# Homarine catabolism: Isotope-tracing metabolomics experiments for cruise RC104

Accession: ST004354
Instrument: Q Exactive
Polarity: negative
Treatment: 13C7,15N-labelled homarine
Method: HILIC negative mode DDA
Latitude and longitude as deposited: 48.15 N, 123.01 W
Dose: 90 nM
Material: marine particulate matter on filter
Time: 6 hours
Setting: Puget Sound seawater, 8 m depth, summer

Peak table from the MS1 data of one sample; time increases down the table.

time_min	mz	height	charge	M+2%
2.39	243.0873	2.9e4	-	-
2.39	183.0656	2.8e4	-	-
2.39	383.2076	2.7e4	-	-
2.39	181.0863	2.6e4	-	-
2.39	215.0921	2.4e4	-	-
2.39	257.1031	2.4e4	-	-
2.39	187.0970	2.3e4	-	-
2.39	113.0597	2.2e4	-	-
2.39	319.1552	2.1e4	-	-
2.39	201.1126	2.0e4	-	-
2.39	151.0392	2.0e4	-	-
2.39	381.1920	1.9e4	-	-
2.39	127.0754	1.9e4	-	-
2.39	109.0647	1.9e4	-	-
2.39	149.0963	1.9e4	-	-
2.39	217.1076	1.8e4	-	-
2.39	213.1129	1.7e4	-	-
2.39	229.0715	1.6e4	-	-
2.39	269.1034	1.4e4	-	-
2.39	141.0187	1.4e4	-	-
2.39	285.0980	1.4e4	-	-
2.39	379.1764	1.3e4	-	-
2.42	61.0168	6.3e4	-	-
2.42	215.0996	4.0e4	-	-
2.42	137.0234	3.6e4	-	-
2.42	115.0389	2.4e4	-	-
2.42	159.1018	2.2e4	-	-
2.42	167.0706	2.1e4	-	-
2.42	87.0075	2.0e4	-	-
2.42	141.0547	1.9e4	-	-
2.42	231.0872	1.8e4	-	-
2.42	177.0186	1.6e4	-	-
2.42	221.0816	1.6e4	-	-
2.42	209.0817	1.5e4	-	-
2.42	61.0256	1.4e4	-	-
2.42	236.1053	1.3e4	-	-
2.44	121.0508	1.1e5	-	-
2.44	61.0009	1.0e5	-	-
2.44	133.0509	9.0e4	-	-
2.44	265.1293	8.0e4	-	-
